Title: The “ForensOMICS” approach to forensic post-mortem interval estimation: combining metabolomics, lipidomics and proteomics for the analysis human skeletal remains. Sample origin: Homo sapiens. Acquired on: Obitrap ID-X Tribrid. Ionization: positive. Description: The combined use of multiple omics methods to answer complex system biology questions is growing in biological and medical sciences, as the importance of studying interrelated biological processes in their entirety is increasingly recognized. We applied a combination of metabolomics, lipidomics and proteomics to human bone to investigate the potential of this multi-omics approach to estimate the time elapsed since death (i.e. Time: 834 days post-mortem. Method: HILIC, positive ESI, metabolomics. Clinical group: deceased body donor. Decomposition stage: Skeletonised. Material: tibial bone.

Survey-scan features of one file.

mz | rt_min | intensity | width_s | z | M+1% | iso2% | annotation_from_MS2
557.4115 | 1.87 | 1.7e7 | 8 | - | - | - |
616.9579 | 1.87 | 3.0e6 | 8 | - | - | - |
344.2248 | 1.87 | 1.7e6 | 3 | 1 | 24 | - |
656.3991 | 1.87 | 1.2e6 | 5 | 1 | 41 | - |
558.9160 | 1.87 | 1.2e6 | 8 | - | - | - |
521.3258 | 1.87 | 1.2e6 | 7 | 2 | 64 | - |
330.2087 | 1.87 | 1.0e6 | 6 | - | - | - |
688.5189 | 1.87 | 9.3e5 | 6 | 1 | 27 | - |
540.9010 | 1.87 | 8.7e5 | 4 | - | - | - |
482.8597 | 1.87 | 6.5e5 | 6 | - | - | - |
790.5859 | 1.87 | 6.3e5 | 3 | - | - | - |
437.3730 | 1.87 | 6.3e5 | 6 | - | - | - |
499.8147 | 1.87 | 5.3e5 | 6 | - | - | - |
504.8733 | 1.87 | 4.8e5 | 7 | - | - | - |
228.1950 | 1.89 | 1.0e6 | 6 | - | - | - |
173.4595 | 1.90 | 3.4e6 | 2 | - | - | - |
126.0545 | 1.90 | 9.3e5 | 7 | - | - | - | C6H8NO2+
700.4246 | 1.90 | 8.6e5 | 6 | 1 | 42 | - |
628.9522 | 1.90 | 7.9e5 | 3 | - | - | - |
526.8840 | 1.90 | 4.7e5 | 5 | - | - | - |
557.9133 | 1.91 | 1.1e7 | 8 | - | - | - |
565.8530 | 1.91 | 9.6e5 | 6 | 2 | 40 | - |
606.9399 | 1.91 | 7.8e5 | 3 | 2 | 41 | - |
499.3130 | 1.91 | 7.5e5 | 7 | - | - | - |
570.9115 | 1.91 | 5.9e5 | 3 | - | - | - |
661.4095 | 1.91 | 5.0e5 | 6 | - | - | - |
584.9268 | 1.91 | 5.0e5 | 5 | 2 | 106 | - |
543.3388 | 1.93 | 1.3e6 | 7 | 2 | 71 | - |
659.4796 | 1.93 | 4.3e7 | 6 | 2 | 70 | - |
637.4665 | 1.93 | 4.3e7 | 7 | 2 | 68 | - |
601.4379 | 1.93 | 2.2e7 | 8 | 2 | 70 | - |
579.4247 | 1.93 | 2.1e7 | 7 | 2 | 63 | - |
616.4565 | 1.93 | 9.9e6 | 8 | - | - | - |
558.4148 | 1.93 | 3.8e6 | 8 | - | - | - |
624.9553 | 1.93 | 1.6e6 | 7 | - | - | - |
587.3646 | 1.93 | 1.3e6 | 6 | 2 | 50 | - |
832.5030 | 1.93 | 1.3e6 | 6 | 1 | 40 | - |
788.4769 | 1.93 | 1.2e6 | 6 | 1 | 43 | - |
744.4512 | 1.93 | 1.2e6 | 7 | 1 | 44 | - |
316.1933 | 1.93 | 5.9e5 | 2 | - | - | - |
543.3957 | 1.93 | 4.5e5 | 7 | - | - | - |
565.3517 | 1.95 | 1.1e6 | 7 | - | - | - |
623.4507 | 1.95 | 2.1e7 | 7 | 2 | 72 | - |
609.3780 | 1.95 | 9.1e5 | 8 | 1 | 39 | - |
650.9659 | 1.95 | 4.8e5 | 6 | 2 | 68 | - |
565.4091 | 1.95 | 4.3e5 | 8 | 2 | 62 | - |
681.4924 | 1.96 | 3.5e7 | 7 | 2 | 77 | - |
645.4638 | 1.96 | 2.0e7 | 7 | 2 | 71 | - |
704.5087 | 1.96 | 1.1e7 | 9 | 1 | 10 | - |
625.4568 | 1.96 | 4.8e5 | 5 | - | - | - |
587.4218 | 1.96 | 4.5e5 | 6 | 2 | 57 | - |
631.3906 | 1.97 | 7.5e5 | 8 | 2 | 112 | - |
694.9907 | 1.97 | 5.6e5 | 2 | 2 | 86 | - |
876.5287 | 1.98 | 9.9e5 | 6 | 1 | 49 | - |
725.5185 | 1.99 | 3.8e7 | 6 | 2 | 78 | - |
703.5055 | 1.99 | 3.6e7 | 7 | 2 | 75 | - |
667.4769 | 1.99 | 2.3e7 | 7 | 2 | 71 | - |
705.0101 | 1.99 | 4.2e6 | 7 | - | - | - |
727.5245 | 1.99 | 1.5e6 | 4 | - | - | - |
469.2946 | 1.99 | 1.2e6 | 7 | 2 | 50 | - |
920.5545 | 1.99 | 7.9e5 | 7 | - | - | - |
609.8791 | 1.99 | 7.4e5 | 8 | - | - | - |
609.4351 | 1.99 | 5.9e5 | 7 | 2 | 65 | - |
653.9056 | 1.99 | 5.3e5 | 6 | 2 | 53 | - |
251.1843 | 2.00 | 8.6e5 | 5 | - | - | - |
747.5314 | 2.02 | 3.9e7 | 4 | 2 | 84 | - |
689.4896 | 2.02 | 2.4e7 | 5 | 2 | 74 | - |
727.0230 | 2.02 | 4.2e6 | 6 | 1 | 7 | - |
519.0408 | 2.02 | 2.3e6 | 4 | 3 | 72 | - |
631.4482 | 2.02 | 5.9e5 | 7 | 2 | 60 | - |
653.4041 | 2.02 | 5.8e5 | 7 | - | - | - |
964.5804 | 2.02 | 5.2e5 | 4 | - | - | - |
769.5441 | 2.03 | 4.1e7 | 3 | 2 | 88 | - |
711.5027 | 2.03 | 3.1e7 | 3 | 2 | 76 | - |
534.3851 | 2.03 | 4.4e6 | 5 | - | - | - |
513.3205 | 2.03 | 2.5e6 | 4 | 2 | 44 | - |
173.4611 | 2.03 | 2.1e6 | 2 | - | - | - |
326.3771 | 2.03 | 1.5e6 | 5 | - | - | - |
491.3078 | 2.03 | 1.4e6 | 8 | 2 | 50 | - |
821.5678 | 2.03 | 9.5e5 | 6 | - | - | - |
528.0410 | 2.03 | 8.8e5 | 2 | 3 | 72 | - |
675.4740 | 2.03 | 6.7e5 | 5 | - | - | - |
675.4169 | 2.03 | 5.7e5 | 3 | 2 | 56 | - |
653.4613 | 2.03 | 5.5e5 | 6 | 2 | 66 | - |
536.3363 | 2.03 | 5.1e5 | 3 | - | - | - |
697.4304 | 2.03 | 5.0e5 | 5 | - | - | - |
680.9779 | 2.03 | 4.9e5 | 3 | - | - | - |
794.0659 | 2.03 | 4.4e5 | 4 | - | - | - |
173.4593 | 2.05 | 2.3e6 | 3 | - | - | - |
534.7195 | 2.05 | 1.7e6 | 5 | - | - | - |
542.7159 | 2.05 | 5.2e5 | 3 | 3 | 76 | - |
813.5705 | 2.07 | 4.2e7 | 3 | 2 | 89 | - |
791.5573 | 2.07 | 3.9e7 | 5 | 2 | 84 | - |
755.5289 | 2.07 | 3.8e7 | 3 | 2 | 82 | - |
733.5159 | 2.07 | 3.3e7 | 5 | 2 | 72 | - |
548.3917 | 2.07 | 2.2e7 | 4 | 3 | 94 | - |
533.7164 | 2.07 | 1.2e7 | 5 | 3 | 86 | - |
557.3464 | 2.07 | 3.0e6 | 3 | 2 | 52 | - |
535.3336 | 2.07 | 2.4e6 | 5 | 2 | 51 | - |
226.1794 | 2.07 | 2.1e6 | 7 | 1 | 12 | - |
